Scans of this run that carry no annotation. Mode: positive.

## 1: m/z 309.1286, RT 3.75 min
83.0523 155
85.0570 138
99.0465 173
105.0347 120
107.0821 115
123.0809 155
127.1110 115
137.1005 169
151.1103 142
155.1096 173
157.1001 186
165.0638 120
169.0965 133
193.1438 169
207.1384 124
209.1510 155
258.1591 120
275.1967 120
291.1657 115
291.2569 142
299.1505 146
309.1288 999

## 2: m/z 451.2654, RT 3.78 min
152.0473 141
161.1172 145
169.0850 174
172.1022 127
189.1165 141
213.1232 141
227.0906 131
233.0882 160
263.0851 136
283.1129 178
284.0937 141
291.0675 141
293.1688 127
303.1949 127
334.0812 145
335.1934 277
393.2053 188
403.2092 136
413.2250 131
449.2159 216
449.2508 263
451.2657 999

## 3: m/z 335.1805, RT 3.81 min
85.0299 133
127.0712 84
141.1672 99
157.0909 80
167.0869 80
179.1088 118
187.0847 114
187.1093 103
199.1439 84
213.0422 103
217.0958 149
235.1110 99
237.0963 107
240.1048 92
251.1056 92
278.1408 103
293.1681 107
310.1424 137
326.6758 99
333.1760 95
333.2087 118
335.1824 999

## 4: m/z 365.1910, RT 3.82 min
79.0601 252
125.0989 290
165.0518 206
168.0872 168
181.0972 191
193.1032 198
203.0190 168
203.1092 175
216.0818 229
261.9434 275
267.1225 183
291.1359 191
293.1340 183
307.1765 198
312.0848 252
331.1797 252
347.1844 450
363.1187 275
363.1794 503
363.2148 412
363.2515 198
365.1937 999

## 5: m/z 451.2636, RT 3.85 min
133.0484 133
175.0910 122
191.0992 111
237.1097 141
249.1652 114
284.1510 126
302.1177 133
308.0938 111
311.1600 126
333.1612 133
335.1832 111
343.6900 111
349.2007 137
355.1291 111
363.1222 156
366.0997 126
375.1321 122
409.1134 122
432.2340 255
433.2609 133
449.2517 663
451.2678 999

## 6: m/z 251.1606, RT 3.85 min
85.0627 124
94.0360 100
143.0899 133
143.1090 137
151.1082 120
155.1025 95
159.0811 120
169.1211 91
181.0995 66
191.0961 87
202.0882 141
205.1630 104
211.1333 70
219.0863 112
221.1516 104
228.0367 87
229.0935 112
234.9530 166
235.1067 149
242.2041 108
246.0531 108
251.1619 999

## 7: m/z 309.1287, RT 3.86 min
91.0513 166
101.0627 228
105.0288 191
109.1004 185
149.0977 179
150.1012 179
151.0812 160
161.0792 253
165.1128 185
169.1211 185
181.9984 234
211.0176 160
211.0812 265
224.0367 173
231.0600 240
232.1844 222
233.1230 197
233.1785 185
263.0846 185
277.1148 222
293.2219 197
309.1314 999

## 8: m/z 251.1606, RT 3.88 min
93.1191 62
94.0728 53
129.9245 34
131.0847 43
169.1188 49
177.0888 39
205.1604 34
209.0524 56
211.0005 34
211.0641 45
212.0983 29
213.0390 91
218.1003 54
232.9227 39
233.1538 36
234.1492 57
234.9818 31
235.1697 53
236.9887 36
241.0095 32
244.0893 51
251.1623 999

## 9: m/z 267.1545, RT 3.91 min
144.0586 237
161.0967 166
169.0838 263
175.1090 135
187.1522 179
190.1254 179
193.0860 160
205.1543 154
209.1124 135
211.0781 250
212.1413 147
221.0863 96
227.0662 122
231.1406 147
232.0811 224
233.1472 96
239.0929 147
243.0942 115
249.0326 135
249.1443 186
250.9596 122
267.1561 999

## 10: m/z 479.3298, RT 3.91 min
99.0506 227
127.0775 205
163.1074 205
164.0855 234
180.0743 234
193.0915 205
194.1085 276
249.1484 205
251.1628 999
253.1507 213
259.1010 205
279.1538 234
321.1480 234
326.6712 283
342.0814 283
349.1713 276
365.0707 283
432.6512 220
448.1514 269
454.1198 234
461.2474 298
477.2762 369

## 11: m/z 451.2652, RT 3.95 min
111.0749 127
168.0815 140
180.9921 135
209.1180 123
227.0062 152
233.0711 186
235.0993 123
248.1315 157
251.1616 127
258.1114 123
265.0393 135
293.1624 174
335.1831 267
353.1008 144
364.1770 131
371.0614 144
374.9190 135
382.9825 148
399.0565 135
433.2617 131
449.2364 165
451.2640 999

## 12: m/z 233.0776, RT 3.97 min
130.9976 195
137.0375 240
153.1293 56
183.0635 318
186.1589 167
186.9396 100
191.0269 173
211.7931 50
222.0939 84
227.0719 100
230.9324 156
233.0771 999

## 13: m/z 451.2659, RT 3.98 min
176.1539 158
193.1162 164
207.1069 209
224.0779 169
225.1554 164
233.0800 181
234.0661 215
235.0268 260
252.0932 175
252.9952 164
289.1773 220
291.1626 175
351.2122 164
377.1927 181
392.1639 169
393.2232 344
415.2574 209
432.2904 203
433.2312 260
449.2055 203
449.2431 519
451.2679 999

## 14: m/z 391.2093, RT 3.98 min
125.0939 234
153.0283 227
172.1001 200
183.1012 186
189.1187 207
213.0412 200
220.0922 200
223.0774 172
225.0837 227
225.1554 234
234.0996 179
249.1077 207
272.9002 186
279.1568 241
301.0652 227
329.2060 207
376.2038 241
389.1174 200
389.1528 344
389.1948 262
389.2534 379
391.2085 999

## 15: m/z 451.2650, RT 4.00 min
97.0667 132
130.0694 120
139.0756 120
217.0714 159
245.1351 132
262.1711 148
276.1935 140
289.1401 132
293.1749 109
308.1207 109
335.1830 222
375.2118 117
377.1955 198
391.1999 120
393.2166 124
415.0952 124
433.2689 128
435.1855 163
435.2228 152
449.1674 117
449.2564 365
451.2643 999

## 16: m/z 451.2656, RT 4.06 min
154.9983 148
177.0885 165
195.1004 195
201.0449 157
209.0786 542
213.1085 148
227.1273 275
231.0600 161
265.1052 364
271.1108 174
301.1004 157
309.1655 152
313.0594 152
335.1806 262
341.1467 157
393.2282 169
415.2406 144
417.2329 152
431.2661 229
449.2526 250
449.3051 144
451.2670 999

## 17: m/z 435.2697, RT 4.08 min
135.0772 185
150.0890 236
157.0830 168
176.0802 185
193.0861 152
209.0808 185
213.1172 196
231.1265 168
245.1386 168
247.1350 146
253.1065 152
262.1103 168
285.0677 157
293.1536 146
293.2116 180
335.1857 376
377.1993 174
377.2288 208
387.1094 236
433.1888 168
433.2613 180
435.2682 999

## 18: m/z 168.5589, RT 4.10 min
97.0610 197
97.9892 117
105.0341 999
133.0183 197
133.9432 160
152.9744 197
166.0071 160

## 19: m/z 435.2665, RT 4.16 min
93.0382 155
122.0304 132
127.0798 141
130.9751 137
149.1029 132
205.1002 146
209.0802 127
223.1105 141
237.1048 170
241.0740 141
289.3200 141
324.1494 155
331.1136 226
365.2040 151
381.2567 146
389.2049 137
416.2489 132
418.2544 160
419.1468 137
433.2202 377
433.2568 288
435.2717 999

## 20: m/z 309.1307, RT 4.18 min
101.0626 216
107.0858 266
127.1000 241
137.0960 250
147.1224 283
165.1229 150
166.0840 208
173.0124 150
183.0988 183
195.1087 241
211.1737 200
212.2719 166
222.0943 258
260.2403 341
261.0087 158
270.9205 241
293.2559 216
299.1544 300
305.0526 158
307.1117 158
307.1815 191
309.1321 999

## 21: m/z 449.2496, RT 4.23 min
83.0470 250
93.9529 272
171.1054 191
191.1097 228
211.1302 213
237.0924 206
239.1206 264
245.1322 206
260.0924 206
267.1574 264
277.1311 235
287.0919 213
320.6914 279
331.2004 228
335.1152 198
335.1790 257
340.1357 235
347.1980 220
429.2216 323
438.7368 213
447.1841 242
449.2508 999

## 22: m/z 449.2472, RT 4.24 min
131.0478 288
141.0933 324
144.1087 243
149.0926 261
161.0638 252
167.1119 279
173.1222 252
184.0781 306
189.1106 243
193.1253 333
259.1585 261
279.1136 432
289.1537 252
293.1293 270
333.1637 252
375.2389 279
403.2122 441
429.2370 252
431.2395 261
433.2586 360
447.2268 648
449.2467 999

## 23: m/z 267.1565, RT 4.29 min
89.9600 91
107.0796 166
117.0877 85
125.0941 96
125.1298 187
175.0933 235
189.1109 160
203.0207 69
207.1302 107
209.1183 118
212.1299 139
213.0939 112
225.1342 134
226.1460 144
230.1074 192
233.1504 166
249.9293 139
251.1713 96
261.1279 139
267.1556 999

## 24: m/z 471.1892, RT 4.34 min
161.0590 103
165.0847 110
179.0685 149
189.0562 106
195.0365 128
209.0205 131
215.0433 110
227.0558 390
245.0720 276
246.1438 124
253.1383 131
263.0777 298
264.0808 138
297.0847 106
300.0819 135
300.1440 128
301.0977 131
319.1086 135
415.1758 106
455.3008 124
468.2717 128
471.1874 999

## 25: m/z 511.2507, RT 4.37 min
123.1107 164
156.0961 164
165.0564 169
183.0961 164
184.0918 160
193.1276 145
207.1617 145
245.0263 141
245.1510 141
253.0970 183
267.1094 211
280.1730 164
287.0988 160
313.0945 160
325.1577 141
333.1314 155
342.1331 141
464.1949 169
470.1867 164
484.2075 160
507.9942 169
511.2523 999

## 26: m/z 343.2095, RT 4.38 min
97.0668 191
97.0982 235
107.0508 261
145.1052 287
163.0750 226
165.1127 209
168.1306 209
193.1249 226
221.0095 235
229.1417 243
249.0611 200
253.0812 200
258.0732 209
265.1465 235
275.1788 287
289.1948 209
291.1794 269
319.1386 209
325.1865 469
335.6552 330
341.1511 261
343.2107 999

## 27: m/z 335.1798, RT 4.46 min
107.0819 625
123.0844 749
137.0613 724
151.0105 774
157.0258 625
167.1073 600
179.0713 800
223.1303 999
227.0637 575
233.1021 724
242.0773 625
245.0673 575
250.0808 724
260.0802 749
263.1015 924
264.1750 650
273.1348 774
283.1280 625
297.1296 724
301.1354 625
306.1742 700
317.0293 625

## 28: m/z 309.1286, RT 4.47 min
123.0412 131
123.0757 127
125.0989 127
139.0574 123
166.9544 174
197.9973 127
199.1214 139
201.0425 120
223.0903 135
229.0729 135
245.0706 123
247.1795 127
249.1416 162
254.8718 120
256.0782 135
274.0871 127
286.9916 181
289.1548 139
290.1411 131
293.1762 143
293.2147 204
309.1319 999

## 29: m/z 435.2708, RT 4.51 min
193.1222 126
221.0866 111
232.1208 107
242.1422 115
265.0267 100
273.2004 138
274.1295 111
277.1050 100
293.0925 107
311.0929 103
314.1352 130
319.1440 100
336.1372 134
345.1680 107
353.2061 111
364.6642 161
399.2349 126
415.2504 165
415.3032 111
433.2267 168
433.2573 230
435.2701 999

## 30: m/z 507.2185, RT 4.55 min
139.0755 53
179.1106 53
183.1172 65
206.9921 49
213.0963 58
265.1034 999
265.1913 77
266.1044 213
267.1067 49
267.1602 56
274.9932 53
282.1426 51
314.1377 53
327.0883 56
329.0938 51
341.9261 53
353.1339 54
381.2184 51
386.1491 60
393.2608 51
436.3658 60
505.2722 83

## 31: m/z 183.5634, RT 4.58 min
100.0841 326
123.0777 357
124.9672 316
124.9922 306
125.9873 265
137.1358 184
143.0062 489
145.0141 255
159.9665 102
160.9706 265
161.0102 999
163.0298 377
167.0248 245
171.0066 194
172.0536 632
179.0197 612
180.0238 235
181.0379 367
181.0607 347

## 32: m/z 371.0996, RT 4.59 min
109.1067 87
113.0563 92
130.1582 79
141.0888 90
143.0042 77
151.0837 105
155.1050 102
161.0135 100
163.0542 77
181.0647 79
185.0848 82
193.1582 92
207.0529 90
213.0403 143
217.1130 77
226.0862 82
231.0752 100
235.1251 79
275.0836 277
355.2037 92
369.1279 154
371.1000 999

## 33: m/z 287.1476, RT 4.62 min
113.0586 999
113.1033 65
114.0621 201
115.0732 195
130.0538 169
176.9429 156
188.0718 97
215.9936 175
218.0972 149
227.0566 123
233.1475 195
237.1143 175
240.1630 188
241.2351 136
251.1967 97
263.0690 117
268.1353 240
269.9220 162
271.1953 162
276.0850 221
285.2697 97

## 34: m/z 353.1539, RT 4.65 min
99.0031 255
107.0803 186
135.1165 193
166.0583 248
167.0838 200
167.1139 544
177.1255 220
181.0940 179
249.1112 234
249.1804 200
254.1022 179
283.0839 241
285.1248 234
307.1919 193
315.0850 186
318.1715 179
333.1059 214
337.2038 200
339.1888 179
346.2007 200
351.2080 455
353.1575 999

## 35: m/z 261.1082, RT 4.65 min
97.0668 150
113.0589 370
114.0604 189
152.0717 205
171.0455 260
191.1263 47
209.0980 205
217.1010 173
219.0892 212
233.0651 157
235.0821 197
245.0013 110
245.1073 165
245.1634 157
251.1206 433
257.0631 197
261.1106 999

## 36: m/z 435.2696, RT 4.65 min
127.0439 146
179.0470 135
187.1387 202
195.1003 191
197.9843 196
210.0638 230
210.1504 129
223.0985 180
228.1057 168
236.1582 135
264.0935 180
290.1810 157
317.1705 168
333.1459 140
337.1819 180
352.0837 202
369.2071 135
375.2161 168
386.8898 152
399.2495 152
433.2542 230
435.2709 999

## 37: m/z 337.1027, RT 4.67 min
95.0777 171
137.1006 128
159.1060 144
189.1161 139
203.1254 150
212.0919 144
228.1025 331
239.1913 134
241.0119 139
246.1339 182
269.1040 139
299.8503 128
310.1201 134
310.8710 144
313.1540 150
317.2021 128
318.2103 166
329.1448 171
335.1511 214
335.1838 513
335.2219 839
337.1044 999

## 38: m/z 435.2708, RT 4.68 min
95.0835 161
101.0585 126
135.1164 100
153.1318 134
183.0878 145
200.1448 107
209.1142 138
233.0740 126
234.0876 107
249.1393 103
267.1670 119
275.0727 100
277.0779 130
311.0466 103
331.1458 103
397.2601 126
407.8402 100
419.1504 165
426.6942 115
433.2195 314
433.2568 402
435.2660 999

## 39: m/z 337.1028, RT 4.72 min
173.0911 173
195.0559 167
209.0838 194
209.1385 209
211.0639 194
221.0628 162
225.0842 141
252.0811 157
269.1797 178
272.1611 173
273.1213 141
275.0237 214
285.1822 183
297.1190 162
306.1216 152
312.1440 136
320.1855 131
325.1256 152
328.1309 146
335.1156 131
335.2143 235
337.1072 999

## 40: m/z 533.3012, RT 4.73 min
97.0669 711
165.1333 634
213.1696 519
243.1689 557
250.1151 576
253.1636 826
256.8973 519
257.0984 576
263.1044 576
293.1388 596
315.0676 596
325.2405 672
335.1848 596
369.1156 519
374.2411 538
382.2155 519
391.2149 999
392.1687 576
469.7035 615
491.1607 596
524.6967 730
531.2902 845

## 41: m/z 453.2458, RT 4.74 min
95.0877 164
129.0565 123
135.1191 189
149.0930 127
161.0971 164
231.0391 144
237.1144 127
248.1351 119
253.0119 136
253.1766 152
285.0446 127
307.1158 127
311.1318 115
321.1309 148
343.1843 132
407.1821 132
408.0023 115
435.3049 140
436.2885 119
445.2104 148
451.2658 403
453.2453 999

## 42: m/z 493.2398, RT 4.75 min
109.1005 136
147.1178 140
149.0930 107
149.1174 149
175.1082 128
263.1305 120
287.2039 157
309.1385 124
319.1604 136
329.8326 120
331.1902 116
331.2337 128
352.8658 128
370.0847 145
382.0486 116
395.2514 149
421.1927 120
428.2024 111
456.2877 120
476.3177 120
491.3033 256
493.2426 999

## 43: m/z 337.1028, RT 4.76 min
94.0629 159
111.0790 109
129.0878 96
143.1016 130
151.1079 92
155.1122 130
160.1073 100
168.1046 121
174.0458 150
184.0700 113
246.0808 121
253.1347 96
282.1262 171
291.9032 142
299.1059 105
299.1472 159
303.1977 113
319.1809 100
331.0299 109
335.1784 247
335.2203 134
337.1028 999

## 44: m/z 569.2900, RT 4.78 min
143.0611 209
213.1024 202
224.0930 183
239.1020 229
239.1347 261
251.1583 176
278.1298 202
291.1212 268
305.0975 176
321.1657 189
353.2353 215
359.2078 196
364.2148 176
375.2312 242
416.2322 189
424.2132 261
495.2066 196
522.3219 189
566.3740 248
567.3170 431
567.3531 183
569.2918 999

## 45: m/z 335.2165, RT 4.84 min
95.0486 112
99.0407 112
150.0449 105
159.0733 109
174.9640 89
179.0735 79
195.1753 102
208.9856 99
209.1900 102
245.0666 79
247.0722 73
253.1823 79
263.0814 73
264.1354 99
265.1138 79
265.1592 92
301.2279 82
316.1533 102
316.6704 112
333.1711 165
333.2082 89
335.2196 999

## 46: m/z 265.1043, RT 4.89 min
119.0829 97
122.1030 125
137.1077 60
150.0646 171
184.0702 148
191.0272 125
198.2170 143
211.0695 88
213.0735 148
221.1160 157
230.1496 111
247.1319 111
249.1427 97
255.1414 162
265.1045 999

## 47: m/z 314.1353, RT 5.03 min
97.1002 250
112.0849 211
149.0583 474
150.0649 224
173.0888 282
192.0419 243
208.1234 205
219.0926 230
225.0547 269
227.0564 224
229.0849 243
235.0888 282
245.0675 999
249.0641 685
250.0686 288
257.1468 224
263.0782 647
267.0800 269
284.1645 205
293.1470 218
301.0930 237
305.1410 211

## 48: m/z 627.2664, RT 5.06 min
167.1044 187
171.0976 159
209.0606 123
227.0782 175
231.0546 131
233.0742 143
249.0610 207
263.0804 211
300.1334 131
301.0984 155
353.2057 135
355.2371 131
381.1220 151
383.1360 207
431.2689 131
439.1678 219
440.1464 151
453.1805 163
455.1687 127
457.1820 167
471.1890 179
627.2709 999

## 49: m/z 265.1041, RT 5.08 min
129.0246 193
151.1130 171
197.0887 207
213.0502 185
214.9147 193
223.0921 150
223.1283 185
248.0374 128
249.2150 150
265.1077 999

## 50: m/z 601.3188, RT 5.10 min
187.0972 483
227.1276 807
228.1371 316
257.1543 308
261.0671 266
290.1849 300
290.9012 283
379.2181 375
388.8438 258
397.2189 500
402.9776 275
413.2177 999
414.2262 258
421.3603 266
433.1825 258
567.7700 283
583.3124 782
584.2993 458
584.3126 316
585.3699 291
599.2839 300
601.3255 308

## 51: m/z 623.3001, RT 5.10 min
127.0374 124
171.1006 106
187.1145 103
209.0801 244
267.1548 117
331.9663 99
440.0987 110
455.2375 103
461.2527 113
481.2854 124
501.3114 128
540.0302 103
550.7641 149
563.8004 103
598.6919 99
603.3502 103
606.8276 113
611.3000 110
620.3992 184
621.2857 99
621.3422 181
623.3090 999

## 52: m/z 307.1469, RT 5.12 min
109.1005 211
125.0871 192
172.0839 230
175.0249 179
182.1060 186
189.1078 275
199.0640 391
199.1295 192
217.0779 199
217.1512 186
222.0975 263
230.1499 250
245.0655 640
245.1045 211
250.1845 186
259.0437 179
263.0798 999
273.1050 186
288.1596 186
298.1434 218
305.1677 340
307.1491 723

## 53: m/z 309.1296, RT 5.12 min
83.0834 90
125.0959 130
126.0963 90
143.1043 107
166.0328 90
171.1161 103
190.1240 110
191.1458 107
193.1167 90
195.1117 130
205.0861 127
209.0493 163
212.0546 110
235.0905 97
235.1344 93
238.1335 100
239.0779 100
245.0647 170
267.0797 110
306.8260 103
307.1479 260
309.1322 999

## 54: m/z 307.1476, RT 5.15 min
97.0995 250
107.0878 220
125.0941 310
126.0984 235
167.1096 242
171.0977 257
192.1380 235
193.1230 227
209.0441 212
224.9376 212
227.0609 212
229.1446 212
245.0671 825
245.1541 227
248.1347 250
251.1648 242
255.1700 272
256.1125 250
257.1142 242
263.0778 439
283.1442 235
307.1499 999

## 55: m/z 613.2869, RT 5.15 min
159.0936 205
201.1098 177
239.0776 160
263.0806 325
283.0873 320
285.1013 166
301.0864 160
327.0061 183
359.0269 166
363.1632 160
399.7094 183
425.1815 337
456.0742 194
535.0334 171
576.0652 217
578.7833 223
588.2505 166
589.7150 166
597.2980 234
600.7733 171
611.3441 360
613.2899 999

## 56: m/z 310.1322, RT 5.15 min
93.0709 360
119.0807 314
126.0984 244
169.1081 372
193.1193 337
193.1497 244
198.0124 244
201.0448 244
211.1650 267
212.1965 256
217.0659 302
231.0477 221
256.0870 488
267.0664 267
291.1911 256
291.9579 290
293.1331 232
294.2115 314
301.1003 232
303.1495 244
308.1491 279
310.1329 999

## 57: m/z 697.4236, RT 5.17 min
189.1138 153
193.1250 162
199.0312 143
201.0366 182
209.1162 172
227.1236 162
271.1208 162
355.1100 157
384.0088 143
397.1657 153
414.2001 148
451.8952 172
469.2334 148
509.3264 236
532.7655 192
563.0390 148
598.9790 157
639.3148 148
661.2781 157
681.3792 187
695.3862 162
697.4269 999

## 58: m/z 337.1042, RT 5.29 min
113.0928 105
137.1056 97
139.0714 124
161.0895 109
194.1033 78
223.0514 86
223.7509 117
253.1798 82
262.1107 124
269.1408 97
287.0352 89
299.2067 78
301.1147 105
311.9262 89
322.1703 101
327.0391 89
327.2300 86
332.7069 105
335.1269 101
335.2194 346
335.2837 128
337.1034 999

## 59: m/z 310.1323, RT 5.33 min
123.0820 384
145.1076 256
162.1349 307
163.0719 269
165.0565 358
168.1074 230
173.1356 243
178.0970 243
194.1197 320
217.2039 307
219.0569 307
221.1042 423
238.0165 307
246.9254 269
250.1277 243
263.1172 243
275.1939 333
277.2242 282
281.1006 371
293.1946 243
294.2100 397
310.1338 999

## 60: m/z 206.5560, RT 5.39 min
105.0321 999
106.0277 59
106.0414 84
107.0528 71
135.1165 23
136.9701 64
149.9865 87
160.9863 107
161.0083 46
164.9719 69
179.0020 270
186.0450 64
194.9945 54
195.0484 89
195.1308 89
197.0113 293
198.0151 84
204.0551 204

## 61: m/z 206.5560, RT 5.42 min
105.0083 118
105.0326 999
105.0940 145
106.0363 427
121.9511 68
147.9980 104
153.0925 123
160.9868 286
164.9872 154
168.9707 82
168.9940 82
179.0011 104
179.9727 77
195.0504 300
196.0526 118
197.0108 536
197.1752 123
198.0206 136
204.0520 150
205.0144 177

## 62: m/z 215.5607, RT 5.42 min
105.0328 999
143.1064 179
160.9901 117
179.0016 123
186.0423 173
195.0506 340
197.0105 301
199.0083 123
204.0546 190
207.0554 151

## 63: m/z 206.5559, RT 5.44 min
105.0329 999
105.0634 280
160.9880 206
161.9902 200
165.9915 73
179.0004 206
179.9541 73
183.9998 140
190.1171 140
194.9695 120
195.0511 220
197.0085 446
200.9657 120
204.0461 153
205.0230 166

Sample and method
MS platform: maXis
Study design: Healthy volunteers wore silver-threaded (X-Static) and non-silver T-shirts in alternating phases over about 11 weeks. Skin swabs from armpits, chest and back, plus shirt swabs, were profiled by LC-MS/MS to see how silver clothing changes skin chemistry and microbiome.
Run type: blank
Method: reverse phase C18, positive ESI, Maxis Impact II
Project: Lululemon clothes study
Repository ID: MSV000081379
